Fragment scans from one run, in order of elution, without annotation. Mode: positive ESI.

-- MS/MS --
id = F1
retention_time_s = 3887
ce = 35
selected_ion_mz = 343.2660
peak_mz;int
325.2963;100
314.3849;15
315.3740;8
307.1680;5
297.2097;2
269.0204;2
282.3410;1
301.2933;1
285.2399;1
326.1562;1

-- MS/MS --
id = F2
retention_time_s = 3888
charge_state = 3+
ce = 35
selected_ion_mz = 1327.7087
peak_mz;int
1357.4419;100
1463.4767;87
1605.0909;52
1617.6122;44
1406.3394;44
1462.6003;43
1604.2250;43
1370.0116;36
1476.3591;30
1477.4213;29

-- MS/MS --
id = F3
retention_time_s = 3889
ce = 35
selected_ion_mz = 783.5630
peak_mz;int
651.1309;100
271.0659;83
519.0242;59
765.2372;38
403.1284;37
747.3669;33
633.1172;27
583.2993;24
709.3672;22
395.4142;19

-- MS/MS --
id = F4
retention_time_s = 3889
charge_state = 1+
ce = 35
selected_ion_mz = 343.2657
peak_mz;int
325.2886;100
314.3781;19
307.2494;4
282.3462;2
301.1106;2
301.9810;1
296.7280;1
161.1187;1

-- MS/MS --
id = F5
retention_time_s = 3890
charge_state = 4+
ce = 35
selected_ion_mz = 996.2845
peak_mz;int
976.3853;100
914.7458;92
1217.0530;74
1132.1489;54
1081.9802;44
998.0044;43
810.6647;40
1082.6389;37
936.5476;37
1075.4565;36

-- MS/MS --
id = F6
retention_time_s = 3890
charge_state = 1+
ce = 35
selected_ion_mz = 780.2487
peak_mz;int
762.2859;100
598.3575;88
617.3655;68
616.4092;67
720.5058;59
496.3956;58
509.1281;57
599.1837;50
568.5664;49
252.8574;48

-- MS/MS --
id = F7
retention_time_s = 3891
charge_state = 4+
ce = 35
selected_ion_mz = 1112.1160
peak_mz;int
1519.5701;100
705.0370;41
1013.1495;27
1518.7806;19
1520.4496;13
1365.0057;7
639.7764;7
648.2803;7
649.0605;6
1295.4902;5

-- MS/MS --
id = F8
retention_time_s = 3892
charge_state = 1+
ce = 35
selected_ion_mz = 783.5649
peak_mz;int
403.1707;100
519.1256;83
271.0826;82
765.1733;71
633.2158;41
746.8817;37
709.2679;36
651.2145;36
435.9169;25
488.4906;25

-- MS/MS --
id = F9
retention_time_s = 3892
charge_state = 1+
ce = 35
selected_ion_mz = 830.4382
peak_mz;int
746.4634;100
637.6014;87
683.2575;70
601.2280;58
471.2955;50
716.0287;49
693.3265;46
776.9431;44
668.1293;35
788.5599;33

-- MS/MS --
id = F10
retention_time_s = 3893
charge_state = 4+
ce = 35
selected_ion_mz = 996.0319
peak_mz;int
909.4410;100
1082.0984;92
1370.8364;61
1073.9352;56
805.8119;50
1081.2273;43
1082.8683;36
866.5778;31
1071.5177;26
982.0370;25

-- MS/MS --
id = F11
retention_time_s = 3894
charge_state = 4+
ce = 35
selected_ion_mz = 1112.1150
peak_mz;int
1519.4723;100
705.0120;29
1013.4032;16
648.4854;14
1520.3055;14
1364.9113;11
1518.3887;10
1408.7372;8
696.2866;7
1576.1454;7

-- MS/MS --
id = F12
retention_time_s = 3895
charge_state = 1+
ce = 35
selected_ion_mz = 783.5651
peak_mz;int
651.1363;100
718.8040;99
654.4645;89
600.8069;88
599.9786;64
519.2040;63
652.1010;62
520.8622;49
534.2772;49
750.7513;47

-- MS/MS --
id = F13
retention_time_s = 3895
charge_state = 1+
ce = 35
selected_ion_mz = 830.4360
peak_mz;int
795.0936;100
309.3005;86
794.1118;83
726.0523;71
682.6838;65
801.2748;55
812.5013;55
301.2867;41
798.9348;40
381.1547;38

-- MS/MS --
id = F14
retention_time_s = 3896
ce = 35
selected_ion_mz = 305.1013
peak_mz;int
203.0291;100
287.1103;2

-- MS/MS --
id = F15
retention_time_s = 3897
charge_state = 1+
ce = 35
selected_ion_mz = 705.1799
peak_mz;int
648.8193;100
687.0972;72
582.2149;37
616.0936;32
271.2404;31
645.8995;30
563.4852;28
540.4562;28
487.2581;28
601.2945;26

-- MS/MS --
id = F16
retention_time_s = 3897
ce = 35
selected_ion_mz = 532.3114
peak_mz;int
335.2197;100
203.2501;69
496.9141;55
514.3502;42
221.2207;35
259.0715;28
298.9434;26
347.4285;23
197.2397;21
418.4315;20

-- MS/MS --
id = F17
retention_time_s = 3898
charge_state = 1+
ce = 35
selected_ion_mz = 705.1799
peak_mz;int
687.2924;100
686.5894;80
564.3069;61
661.2824;59
434.9452;47
573.1620;36
543.4473;34
643.4383;34
563.2036;33
478.6566;32

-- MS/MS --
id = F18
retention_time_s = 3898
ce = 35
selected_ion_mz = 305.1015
peak_mz;int
203.0088;100
287.1180;2

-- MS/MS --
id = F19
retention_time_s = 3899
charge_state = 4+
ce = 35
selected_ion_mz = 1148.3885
peak_mz;int
1335.0837;100
1335.7451;80
961.4275;71
1420.0714;59
876.6028;53
1370.4899;44
1469.2231;41
962.2915;38
1371.1984;31
1420.8811;31

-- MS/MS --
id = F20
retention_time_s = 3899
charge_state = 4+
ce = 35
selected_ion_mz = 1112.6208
peak_mz;int
1519.3278;100
704.9938;36
1518.4067;24
1013.1549;19
648.3269;8
1365.0945;6
1408.7963;6
696.7051;6
1234.9617;5
1363.9299;5

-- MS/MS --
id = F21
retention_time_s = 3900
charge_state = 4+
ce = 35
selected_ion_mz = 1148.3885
peak_mz;int
961.5620;100
1334.4757;93
1335.2445;63
926.2051;52
1370.0355;51
876.3759;46
1525.7424;32
1419.4369;29
1370.9298;26
1609.3087;25

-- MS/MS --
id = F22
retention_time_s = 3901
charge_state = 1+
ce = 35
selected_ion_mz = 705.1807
peak_mz;int
687.5673;100
638.7504;88
695.9950;83
686.5562;80
299.1256;77
563.6578;64
374.9791;54
451.1483;54
651.4744;47
429.1996;47

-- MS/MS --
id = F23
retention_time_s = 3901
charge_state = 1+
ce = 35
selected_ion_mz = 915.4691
peak_mz;int
753.3975;100
664.3430;18
630.3194;11
735.4131;10
861.3453;6
879.4680;5
777.4289;3
718.3848;3
795.5379;2
826.5009;2

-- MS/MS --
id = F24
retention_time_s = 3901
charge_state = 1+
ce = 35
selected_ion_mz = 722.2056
peak_mz;int
541.1913;100
540.5432;55
589.6993;27
560.1957;18
705.1581;17
635.5071;16
703.6379;15
359.3965;14
655.5286;12
269.1837;12

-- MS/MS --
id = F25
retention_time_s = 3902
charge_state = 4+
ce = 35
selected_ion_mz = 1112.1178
peak_mz;int
1519.4822;100
704.9669;41
1518.5906;37
1013.2261;32
1364.4846;24
648.3297;12
859.5297;11
1408.6298;10
1575.6354;10
1409.6984;10

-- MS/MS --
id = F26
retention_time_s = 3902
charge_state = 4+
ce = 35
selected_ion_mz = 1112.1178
peak_mz;int
1519.0699;100
1519.8895;80
704.9994;39
1013.4924;20
1364.5621;17
648.3282;14
649.0778;13
1575.5422;11
1408.6069;11
705.8087;9

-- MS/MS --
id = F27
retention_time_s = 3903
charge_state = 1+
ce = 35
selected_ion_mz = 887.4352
peak_mz;int
725.2735;100
636.4243;15
707.3291;12
602.4306;8
851.3380;6
833.4261;5
749.4326;3
690.5518;2
869.1889;2
815.4975;2

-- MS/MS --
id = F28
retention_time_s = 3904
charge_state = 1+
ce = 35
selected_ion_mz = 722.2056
peak_mz;int
540.9949;100
704.4984;34
703.4106;19
640.6246;18
502.4246;15
255.1449;12
615.3305;11
491.5964;8
381.0377;8
654.7490;8

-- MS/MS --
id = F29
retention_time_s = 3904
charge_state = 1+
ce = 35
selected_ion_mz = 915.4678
peak_mz;int
753.3410;100
664.5765;12
735.5274;7
630.2670;7
879.4001;7
861.3266;6
663.9720;4
777.3239;4
795.3625;3
897.4086;3

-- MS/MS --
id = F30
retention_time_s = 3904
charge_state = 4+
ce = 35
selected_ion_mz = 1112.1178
peak_mz;int
1518.8583;100
1519.6377;92
704.9933;68
1012.7427;32
648.2601;24
1013.4570;22
1364.0291;15
1364.8276;13
1576.0404;13
859.3108;12

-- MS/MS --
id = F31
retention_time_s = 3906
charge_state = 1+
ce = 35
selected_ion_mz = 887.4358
peak_mz;int
725.3090;100
636.4988;15
707.3049;9
602.3165;8
851.4575;5
833.4317;5
749.4652;2
869.2757;2
635.7999;2
690.4743;2

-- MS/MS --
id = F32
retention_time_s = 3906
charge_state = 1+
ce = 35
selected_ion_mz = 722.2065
peak_mz;int
540.9273;100
704.1597;63
377.0486;34
703.4202;30
325.9813;22
668.4188;15
712.2501;13
688.4948;13
359.0532;11
255.0882;10

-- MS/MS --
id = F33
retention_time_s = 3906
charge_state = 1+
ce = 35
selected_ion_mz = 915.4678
peak_mz;int
753.2998;100
664.4431;16
735.3380;9
630.4809;7
861.4999;5
879.5330;5
777.3983;4
897.3929;3
795.0594;1
790.2139;1

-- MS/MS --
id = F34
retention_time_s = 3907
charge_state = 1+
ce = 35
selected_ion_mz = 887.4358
peak_mz;int
726.3170;100
725.3936;25
637.3661;16
708.3003;12
603.3303;8
852.3552;7
834.3940;7
602.2068;4
816.3663;4
636.4322;3

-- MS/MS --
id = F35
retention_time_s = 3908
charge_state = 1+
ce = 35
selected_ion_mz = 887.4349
peak_mz;int
725.4687;100
636.3121;15
724.8477;12
707.3293;10
602.4128;8
851.3788;7
833.3843;6
749.4020;3
869.4249;2
767.3592;2

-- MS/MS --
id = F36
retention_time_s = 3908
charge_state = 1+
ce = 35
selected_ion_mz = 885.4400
peak_mz;int
723.3553;100
634.4231;15
705.3088;9
602.3450;7
849.3754;6
831.3719;5
747.4105;4
867.4233;2
584.2049;2
600.5767;2

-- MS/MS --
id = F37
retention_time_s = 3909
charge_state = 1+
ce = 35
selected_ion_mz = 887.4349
peak_mz;int
726.4113;100
725.2669;20
637.3630;11
708.3310;11
603.4445;8
852.5134;5
834.5496;5
636.5544;4
707.3525;2
750.4357;2

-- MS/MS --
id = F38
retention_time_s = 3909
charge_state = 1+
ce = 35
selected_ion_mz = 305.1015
peak_mz;int
203.0794;100
287.1868;3

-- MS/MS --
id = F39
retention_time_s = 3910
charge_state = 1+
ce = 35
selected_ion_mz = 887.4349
peak_mz;int
726.3961;100
637.3459;16
725.3066;15
708.3707;11
603.4263;6
834.4276;6
852.2812;6
636.3079;6
691.3794;4
870.4779;3

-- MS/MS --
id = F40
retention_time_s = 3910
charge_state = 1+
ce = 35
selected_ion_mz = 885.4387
peak_mz;int
723.2924;100
634.3852;18
705.4017;10
602.3902;6
849.3710;6
747.5812;4
831.3818;4
867.5486;3
765.4653;3
688.2279;2

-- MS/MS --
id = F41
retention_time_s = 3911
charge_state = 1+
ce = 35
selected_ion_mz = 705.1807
peak_mz;int
687.9736;100
314.1379;84
427.2813;71
557.0108;66
642.4144;55
644.2958;51
531.3455;50
646.7820;48
640.6219;44
479.0007;43

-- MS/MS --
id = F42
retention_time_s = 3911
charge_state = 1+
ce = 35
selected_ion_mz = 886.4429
peak_mz;int
724.3920;100
723.5616;30
635.4128;18
706.3698;15
603.4833;9
850.4683;8
748.4277;7
832.1652;7
766.5626;5
814.4153;4

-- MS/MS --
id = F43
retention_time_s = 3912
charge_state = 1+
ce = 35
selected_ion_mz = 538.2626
peak_mz;int
374.3490;100
373.7180;9
356.2784;8
520.1993;4
392.3183;3
328.2355;2
251.2765;2
215.2417;1
269.2148;1
372.4258;1

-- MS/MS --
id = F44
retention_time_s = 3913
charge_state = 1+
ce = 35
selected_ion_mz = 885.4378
peak_mz;int
723.3126;100
634.4053;20
602.4511;9
705.3560;8
849.3557;6
831.3122;4
747.4258;4
867.3712;4
813.3005;2
765.4511;2

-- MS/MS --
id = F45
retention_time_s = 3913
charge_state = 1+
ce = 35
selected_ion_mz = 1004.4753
peak_mz;int
842.3870;100
695.4754;40
824.4244;17
857.3213;8
677.3220;6
986.3975;6
694.7667;5
806.3693;4
767.3224;3
713.2253;3

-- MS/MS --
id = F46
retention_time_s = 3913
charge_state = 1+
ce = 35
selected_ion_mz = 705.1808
peak_mz;int
687.5090;100
688.4893;79
439.3775;40
672.4850;39
621.7223;39
544.4177;39
446.4451;32
543.4714;29
645.8859;27
652.7457;27

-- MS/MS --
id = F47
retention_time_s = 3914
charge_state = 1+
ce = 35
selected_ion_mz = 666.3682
peak_mz;int
469.3562;100
631.1733;56
648.7165;40
487.0563;17
328.1766;15
604.1005;12
324.9308;11
601.3417;10
352.1421;10
630.1352;10

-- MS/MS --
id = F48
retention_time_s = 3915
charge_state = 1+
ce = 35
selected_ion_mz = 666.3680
peak_mz;int
469.2994;100
648.3970;74
631.0076;37
325.1119;17
298.8159;15
485.7420;14
307.1765;14
439.2048;11
455.4186;11
608.1170;10

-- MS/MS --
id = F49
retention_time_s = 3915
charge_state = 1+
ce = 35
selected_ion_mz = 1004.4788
peak_mz;int
842.3063;100
695.3450;43
824.3174;15
857.3488;8
677.4623;3
986.2003;3
767.4251;3
806.3877;2
713.2229;2
929.3746;2

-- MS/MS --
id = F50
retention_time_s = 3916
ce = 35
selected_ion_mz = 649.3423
peak_mz;int
630.9552;100
568.0153;50
603.2145;40
631.5739;29
517.3080;25
624.9022;18
589.6263;16
640.7569;15
591.5625;15
614.1889;15

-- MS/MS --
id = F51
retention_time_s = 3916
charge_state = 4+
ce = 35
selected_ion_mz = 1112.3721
peak_mz;int
1518.9285;100
704.9351;29
1519.9265;11
1013.0723;10
591.7739;9
648.4219;6
1575.1317;6
1364.8309;5
695.9589;4
1363.7369;4

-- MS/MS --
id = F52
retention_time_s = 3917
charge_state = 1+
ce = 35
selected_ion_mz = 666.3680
peak_mz;int
469.2709;100
631.3752;52
325.2214;34
648.7606;31
486.7600;22
647.9886;18
307.2719;17
411.2198;11
233.2316;10
215.0552;9

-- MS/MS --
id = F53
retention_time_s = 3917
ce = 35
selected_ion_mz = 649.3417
peak_mz;int
631.2247;100
271.1174;56
603.3699;53
356.2750;25
605.4022;25
612.9401;24
639.9745;24
616.4872;22
487.3486;21
484.0997;20

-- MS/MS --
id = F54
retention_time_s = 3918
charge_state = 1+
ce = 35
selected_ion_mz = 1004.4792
peak_mz;int
842.4086;100
695.2914;47
824.3313;16
841.6683;15
857.3473;7
677.2670;6
986.1913;4
767.3356;3
592.4954;3
806.2764;3

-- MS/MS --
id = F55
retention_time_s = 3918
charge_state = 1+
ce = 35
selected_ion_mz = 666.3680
peak_mz;int
649.3514;100
455.2913;78
453.3110;65
470.3502;63
631.9045;44
287.0977;36
469.3801;36
395.3721;34
535.0297;31
496.3500;21

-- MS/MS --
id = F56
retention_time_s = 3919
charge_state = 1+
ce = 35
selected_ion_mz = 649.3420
peak_mz;int
631.3760;100
585.0944;64
605.3309;58
271.0920;56
253.2124;41
457.3051;39
548.4887;35
317.2885;25
467.1729;24
387.4286;23

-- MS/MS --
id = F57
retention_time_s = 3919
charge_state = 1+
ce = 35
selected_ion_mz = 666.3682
peak_mz;int
649.1537;100
470.3507;67
326.2031;38
535.0471;37
632.2479;35
455.4379;34
287.0432;28
453.2059;24
487.4696;24
448.8349;21

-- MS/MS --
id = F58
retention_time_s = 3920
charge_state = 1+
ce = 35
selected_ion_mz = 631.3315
peak_mz;int
415.3738;100
451.3165;77
307.2785;72
433.4416;55
323.2644;46
349.2679;38
341.2974;33
232.9842;24
469.2631;23
335.2808;22

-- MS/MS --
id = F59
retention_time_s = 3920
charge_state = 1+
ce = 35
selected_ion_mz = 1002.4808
peak_mz;int
840.3920;100
693.3258;48
822.3564;18
855.2546;10
675.3665;4
984.3206;4
711.2880;3
804.3613;2
590.2959;2
786.4840;2

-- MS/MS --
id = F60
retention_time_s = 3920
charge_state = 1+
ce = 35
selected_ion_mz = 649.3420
peak_mz;int
632.2648;100
519.1234;38
597.1135;36
564.8498;25
569.3796;22
605.6436;19
562.2835;18
270.8123;17
509.4598;16
619.3171;16

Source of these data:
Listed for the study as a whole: Petroselinum crispum, blank sample
MS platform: LTQ-FT (Thermo Fisher Scientific)
Sample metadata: organism: Petroselinum crispum; cultivar: Paramount; tissue: shoot; treatment: greenhouse grown, 34S labeled
Data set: LC-MS analysis of parsley
Accession: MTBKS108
